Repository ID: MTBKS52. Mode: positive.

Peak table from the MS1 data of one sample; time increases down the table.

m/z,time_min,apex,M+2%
1573.401,4.42,2.6e1,-
802.203,4.42,2.0e1,-
841.114,4.43,5.3e1,-
1304.252,4.43,4.9e1,-
676.095,4.43,1.7e1,-
320.080,4.43,1.6e1,-
1274.311,4.43,1.1e1,-
651.618,4.44,3.5e1,-
341.047,4.44,1.3e1,-
464.123,4.45,4.6e1,-
340.051,4.45,3.6e1,-
559.048,4.45,2.7e1,-
102.015,4.46,1.5e1,-
804.432,4.47,1.2e1,-
102.019,4.47,9.1e0,-
130.013,4.48,1.8e1,-
140.991,4.48,7.6e0,-
737.401,4.49,2.3e1,-
155.032,4.49,1.4e1,-
139.984,4.49,1.3e1,-
110.018,4.50,1.5e1,-
143.041,4.50,7.1e0,-
611.160,4.51,3.9e1,-
158.004,4.51,2.9e1,-
771.211,4.52,5.0e1,-
593.152,4.52,4.3e1,-
156.974,4.52,1.4e1,-
318.179,4.52,1.4e1,-
111.986,4.53,2.6e1,-
241.883,4.54,7.1e0,-
715.132,4.55,4.5e1,-
141.960,4.55,3.9e1,-
115.968,4.55,1.8e1,-
777.084,4.55,1.5e1,-
177.055,4.55,1.1e1,-
143.963,4.55,1.0e1,-
112.965,4.57,1.4e1,-
609.179,4.58,4.1e1,-
145.929,4.58,1.2e1,-
611.164,4.59,2.9e1,-
159.964,4.59,1.1e1,-
617.176,4.59,6.1e0,-
158.003,4.60,2.8e1,-
110.015,4.62,1.5e1,-
102.015,4.62,1.2e1,-
163.132,4.63,2.1e1,-
130.007,4.63,1.5e1,-
111.519,4.63,7.1e0,-
127.968,4.63,6.1e0,-
112.959,4.64,1.1e1,-
625.169,4.65,4.8e1,-
594.149,4.67,3.6e1,-
741.198,4.67,7.1e0,-
186.959,4.68,4.5e1,-
143.959,4.68,8.1e0,-
596.181,4.68,2.6e1,-
115.965,4.69,1.9e1,-
578.161,4.69,1.5e1,-
156.970,4.69,1.3e1,-
145.926,4.70,1.1e1,-
318.184,4.71,1.9e1,-
186.961,4.73,4.3e1,-
759.184,4.73,1.2e1,-
127.040,4.73,6.1e0,-
735.900,4.74,2.3e1,-
497.140,4.74,1.3e1,-
832.209,4.74,9.1e0,-
154.989,4.75,2.1e1,-
331.084,4.76,3.8e1,-
130.008,4.76,1.6e1,-
159.970,4.76,1.2e1,-
351.037,4.76,9.1e0,-
344.253,4.78,2.5e1,-
110.021,4.78,2.0e1,-
139.029,4.78,8.1e0,-
337.060,4.79,1.1e1,-
703.992,4.79,6.1e0,-
577.155,4.80,5.3e1,-
169.978,4.80,1.6e1,-
145.930,4.80,1.4e1,-
100.507,4.80,1.3e1,-
186.956,4.81,4.1e1,-
757.210,4.82,1.3e1,-
625.160,4.83,2.7e1,-
112.017,4.83,2.5e1,-
758.345,4.84,4.3e1,-
128.952,4.85,4.8e1,-
115.969,4.85,1.4e1,-
624.298,4.85,1.1e1,-
126.957,4.85,6.1e0,-
856.151,4.85,3.7e1,-
1655.313,4.85,2.1e1,-
1295.359,4.86,4.9e1,-
1625.338,4.86,4.1e1,-
147.044,4.86,3.7e1,-
798.166,4.86,3.1e1,-
1287.245,4.86,9.4e0,-
177.057,4.87,5.0e1,-
1235.333,4.87,2.7e1,-
158.002,4.87,1.9e1,-
755.183,4.87,8.1e0,-
178.055,4.87,6.8e0,-
330.068,4.88,4.9e1,-
795.127,4.88,4.8e1,-
741.823,4.88,9.1e0,-
1594.340,4.90,4.9e1,-
648.078,4.90,4.1e1,-
413.067,4.90,4.0e1,-
1542.402,4.90,3.0e1,-
414.061,4.90,1.9e1,-
178.060,4.90,6.1e0,-
111.523,4.91,9.1e0,-
626.284,4.92,3.1e1,-
625.174,4.92,3.1e1,-
139.026,4.92,8.0e0,-
110.020,4.94,1.9e1,-
117.961,4.94,9.1e0,-
677.205,4.95,2.5e1,-
112.017,4.95,2.2e1,-
321.060,4.96,1.7e1,-
139.984,4.96,1.0e1,-
567.166,4.97,2.8e1,-
355.118,4.98,2.8e1,-
156.969,4.98,1.2e1,-
111.983,4.99,2.2e1,-
100.511,4.99,1.3e1,-
184.985,4.99,1.1e1,-
671.188,5.00,4.6e1,-
114.973,5.01,1.7e1,-
126.961,5.01,8.1e0,-
117.934,5.01,7.2e0,-
102.014,5.02,1.1e1,-
569.316,5.04,5.4e1,-
493.125,5.04,5.0e1,-
510.235,5.04,3.6e1,-
772.202,5.04,3.0e1,-
570.303,5.04,1.6e1,-
515.168,5.04,1.3e1,-
331.083,5.05,4.5e1,-
154.995,5.05,1.9e1,-
158.005,5.07,3.3e1,-
112.019,5.07,1.7e1,-
117.941,5.07,1.2e1,-
339.080,5.08,6.1e0,-
691.227,5.09,2.6e1,-
139.995,5.09,1.2e1,-
624.284,5.09,1.0e1,-
509.131,5.10,4.4e1,-
510.122,5.10,9.5e0,-
112.962,5.11,1.4e1,-
493.124,5.12,2.2e1,-
102.016,5.12,1.9e1,-
154.985,5.12,1.5e1,-
881.289,5.12,9.9e0,-
447.178,5.12,2.1e1,-
115.966,5.13,1.7e1,-
177.059,5.13,1.3e1,-
795.109,5.13,1.1e1,-
570.180,5.15,3.3e1,-
351.074,5.15,2.4e1,-
147.048,5.15,7.1e0,-
839.082,5.16,1.2e1,-
114.976,5.16,8.1e0,-
100.509,5.18,1.1e1,-
111.522,5.18,8.1e0,-
141.961,5.18,4.2e1,-
639.187,5.18,3.8e1,-
771.709,5.18,1.0e1,-
319.038,5.18,6.1e0,-
102.017,5.21,1.3e1,-
112.015,5.22,2.5e1,-
130.006,5.22,1.5e1,-
140.957,5.22,7.6e0,-
159.968,5.23,1.2e1,-
111.983,5.24,2.0e1,-
156.967,5.24,1.5e1,-
123.047,5.25,1.8e1,-
130.013,5.25,1.2e1,-
143.036,5.25,6.1e0,-
139.991,5.26,1.3e1,-
877.186,5.28,1.1e1,-
115.968,5.29,1.8e1,-
525.121,5.30,4.8e1,-
1041.186,5.30,3.4e1,-
1009.226,5.30,2.6e1,-
332.086,5.30,2.5e1,-
1039.677,5.31,9.1e0,-
100.506,5.32,1.3e1,-
758.202,5.32,1.2e1,-
691.209,5.33,3.8e1,-
522.243,5.33,3.7e1,-
111.980,5.33,2.0e1,-
508.116,5.33,1.9e1,-
831.200,5.33,1.6e1,-
143.956,5.33,7.1e0,-
845.205,5.34,4.1e1,-
110.016,5.34,1.8e1,-
112.960,5.34,1.4e1,-
191.143,5.35,4.5e1,-
507.116,5.35,3.4e1,-
